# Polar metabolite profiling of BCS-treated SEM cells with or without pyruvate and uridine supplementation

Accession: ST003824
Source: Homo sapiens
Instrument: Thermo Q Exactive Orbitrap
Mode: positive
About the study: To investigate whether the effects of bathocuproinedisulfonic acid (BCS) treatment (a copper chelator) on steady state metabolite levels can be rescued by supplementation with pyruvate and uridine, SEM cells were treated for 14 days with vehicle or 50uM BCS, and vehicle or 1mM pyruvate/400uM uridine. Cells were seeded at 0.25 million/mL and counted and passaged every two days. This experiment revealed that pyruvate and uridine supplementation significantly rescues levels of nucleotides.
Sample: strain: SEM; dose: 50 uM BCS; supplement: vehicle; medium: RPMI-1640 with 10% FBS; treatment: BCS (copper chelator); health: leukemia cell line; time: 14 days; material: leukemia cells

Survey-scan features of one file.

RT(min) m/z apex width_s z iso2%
9.38 88.039 1.2e6 10 - -
9.38 134.057 8.5e5 9 - -
9.40 493.109 1.8e6 10 1 -
9.40 162.076 1.6e6 4 - -
9.40 276.997 1.0e6 32 - -
9.40 263.086 7.2e5 10 - -
9.43 87.055 8.4e6 6 1 -
9.43 383.037 7.7e6 34 1 3
9.43 191.066 1.9e6 9 1 -
9.43 382.040 1.8e6 34 - -
9.43 399.010 1.1e6 34 1 -
9.45 224.076 1.7e6 7 1 -
9.45 144.065 1.1e6 6 - -
9.45 190.070 9.1e5 9 - -
9.45 166.070 6.7e5 12 - -
9.48 162.076 7.3e6 12 1 -
9.48 106.050 4.7e6 12 1 -
9.48 180.086 2.4e6 12 1 -
9.50 104.070 8.8e6 10 1 -
9.50 87.044 1.6e6 7 - -
9.50 86.060 1.5e6 10 1 -
9.53 118.086 2.8e6 16 1 -
9.60 74.096 1.7e6 27 - -
9.60 148.053 9.7e5 7 - -
9.60 76.039 8.3e5 12 - -
9.62 84.044 1.2e7 7 1 -
9.62 252.107 2.1e6 10 1 -
9.62 355.066 2.0e6 15 1 -
9.62 171.076 1.8e6 12 1 -
9.65 148.060 1.8e8 12 1 1
9.65 130.049 8.9e7 12 1 -
9.65 102.055 8.6e6 10 1 -
9.65 154.074 5.8e6 12 - -
9.65 131.053 4.2e6 12 1 -
9.65 216.062 1.9e6 10 1 -
9.65 136.063 1.5e6 12 - -
9.65 131.033 8.3e5 12 - -
9.65 149.057 7.4e5 10 - -
9.65 278.086 6.6e5 7 1 -
9.67 84.044 1.1e7 9 1 -
9.67 114.091 9.4e5 254 - -
9.70 148.065 7.6e5 13 - -
9.75 399.142 7.9e6 15 1 4
9.75 156.042 2.7e6 15 1 -
9.75 176.103 9.6e5 16 - -
9.75 159.076 9.1e5 15 1 -
9.77 339.106 8.4e6 12 1 2
9.77 206.055 2.5e6 15 1 -
9.80 427.103 1.5e6 10 1 -
9.80 185.070 1.1e6 21 - -
9.80 389.119 7.3e5 9 - -
9.82 367.137 4.1e7 10 1 2
9.82 114.091 1.1e6 72 1 -
9.85 184.073 4.0e8 19 1 1
9.85 124.999 2.2e6 16 - -
9.85 131.117 1.8e6 19 - -
9.85 98.983 7.4e5 12 - -
9.85 134.044 7.1e5 12 - -
9.87 262.050 8.2e6 19 1 4
9.90 130.049 5.1e6 6 - -
9.90 184.061 1.1e6 15 - -
9.90 173.201 8.2e5 242 - -
9.92 688.127 3.0e6 12 1 12
9.97 505.068 4.8e7 13 1 8
9.97 508.071 6.7e6 13 1 9
9.97 173.020 5.5e6 6 1 -
10.00 98.984 1.7e6 9 - -
10.00 527.050 1.2e6 13 1 11
10.07 477.078 1.7e6 18 1 4
10.07 98.984 1.7e6 7 - -
10.07 195.002 7.2e5 12 - -
10.09 250.091 1.1e6 10 1 -
10.09 189.196 1.1e6 74 - -
10.12 74.096 1.9e6 478 1 -
10.14 166.070 2.5e7 12 1 1
10.14 489.112 1.0e6 10 1 -
10.14 320.059 8.5e5 16 1 -
10.14 147.076 7.8e5 18 - -
10.17 428.034 8.5e6 13 1 3
10.17 192.050 9.7e5 16 1 -
10.19 210.060 1.3e6 15 1 -
10.19 450.016 7.1e5 15 1 -
10.22 296.062 2.0e6 10 1 -
10.22 136.061 9.5e5 36 - -
10.22 245.112 8.0e5 12 1 -
10.24 608.086 1.7e6 12 1 6
10.27 204.086 1.1e6 11 1 -
10.34 275.086 7.2e5 12 1 -
10.40 231.097 8.7e5 15 1 -
10.55 142.026 1.4e6 18 - -
10.57 165.087 1.8e6 35 - -
10.63 156.076 8.4e5 49 1 -
10.65 263.123 4.1e6 11 1 1
10.68 148.060 3.8e6 8 1 -
10.68 130.050 2.8e6 6 1 -
10.73 212.095 6.5e6 15 1 4
10.73 203.052 4.8e6 9 1 1
10.73 244.078 1.2e6 11 1 -
10.98 231.010 1.4e6 11 1 -
11.03 210.060 9.3e5 11 1 -
11.03 226.055 6.6e5 9 1 -
11.08 737.988 6.7e5 12 1 20
11.13 508.001 1.5e7 14 1 3
11.13 529.970 3.4e6 14 1 16
11.13 570.995 1.6e6 14 1 15
11.13 405.007 1.1e6 14 1 4
11.16 136.061 1.8e6 12 1 -
11.21 291.129 8.5e5 12 1 -
11.26 706.008 7.1e5 11 1 17
11.28 177.050 1.4e7 12 1 1
11.28 134.044 1.1e7 11 1 1
11.28 159.040 2.0e6 11 1 -
11.28 88.039 6.5e5 11 - -
11.31 199.032 7.8e6 12 1 1
11.44 327.078 1.8e6 11 1 2
11.46 305.096 2.4e6 9 1 2
11.46 148.060 7.2e5 18 1 -
11.46 277.102 7.0e5 11 1 -
11.46 350.154 6.6e5 11 1 -
11.59 242.641 8.7e5 15 2 -
11.69 180.086 8.2e5 58 - -
12.13 484.974 1.0e6 15 1 -
12.13 502.001 7.3e5 15 1 -
12.15 444.029 8.7e5 17 1 3
12.51 171.112 7.6e5 108 - -
12.54 306.092 9.4e6 11 1 2
12.54 328.073 6.9e6 11 1 2
12.54 263.087 2.2e6 11 1 1
12.56 633.155 1.8e6 8 1 6
12.56 344.047 1.2e6 11 1 6
12.59 133.097 2.2e6 15 1 -
12.59 116.070 1.2e6 17 1 2
12.87 161.128 8.1e5 19 1 -
13.08 523.996 1.0e6 19 1 3
13.54 155.127 1.7e6 6 - -
13.54 137.103 8.5e5 6 - -
13.67 155.127 3.7e6 8 - -
13.67 137.103 1.8e6 8 - -
13.67 130.086 1.1e6 17 1 -
13.70 147.112 9.1e5 14 1 -
13.75 322.075 3.4e6 11 1 2
13.75 344.057 2.1e6 11 1 2
13.95 175.118 1.4e7 6 - -
14.03 118.086 1.8e6 270 - -
14.03 146.165 7.3e5 48 - -
14.13 175.118 3.9e7 22 1 -
14.16 171.149 8.3e5 77 - -
14.24 185.127 1.7e7 22 - -
14.24 184.123 7.9e5 22 - -
14.65 171.149 7.8e5 23 - -
15.38 171.149 8.2e5 82 - -
15.64 173.201 7.7e5 279 - -
17.20 171.149 7.5e5 55 - -
17.38 165.087 8.0e5 34 1 -
17.43 128.953 7.1e5 36 - -
17.61 128.953 2.6e6 8 - -
17.72 168.946 1.5e6 6 - -
17.77 146.165 1.4e6 278 1 -
17.79 149.023 7.8e5 230 - -
17.84 128.948 1.5e6 9 - -
17.86 128.946 6.7e5 22 - -
17.94 813.768 7.8e5 19 - -
17.96 275.912 2.2e6 29 - -
17.96 968.767 1.1e6 22 - -
17.96 718.795 1.0e6 20 - -
17.99 318.898 1.5e7 28 1 2
17.99 296.916 7.2e6 29 1 -
17.99 614.804 5.6e6 23 - -
17.99 632.841 3.6e6 25 1 -
17.99 252.927 3.3e6 29 1 -
17.99 548.864 2.8e6 25 1 5
17.99 678.761 9.8e5 20 - -
17.99 643.833 9.5e5 19 - -
17.99 553.813 9.3e5 23 - -
17.99 128.991 9.1e5 26 - -
17.99 610.858 8.7e5 23 - -
17.99 866.751 7.9e5 20 - -
17.99 274.935 6.9e5 31 - -
17.99 976.659 6.9e5 19 - -
17.99 853.783 6.6e5 23 - -
18.01 658.770 7.0e6 22 1 3
18.01 508.844 6.9e6 23 1 3
18.01 486.862 5.4e6 25 - -
18.01 464.880 5.4e6 25 1 4
18.01 654.824 4.9e6 22 1 -
18.01 698.785 4.4e6 23 1 5
18.01 420.865 3.9e6 23 1 4
18.01 782.767 2.9e6 22 1 5
18.01 354.893 2.8e6 25 - -
18.01 526.882 2.7e6 26 - -
18.01 380.897 2.6e6 26 1 -
18.01 804.752 2.6e6 22 1 -
18.01 760.783 2.1e6 20 1 -
18.01 358.891 1.6e6 26 - -
18.01 844.765 1.6e6 20 - -
18.01 665.816 1.4e6 19 - -
18.01 990.750 1.3e6 23 1 -
18.01 276.913 1.3e6 25 - -
18.01 541.818 1.3e6 22 - -
18.01 884.785 1.3e6 20 - -
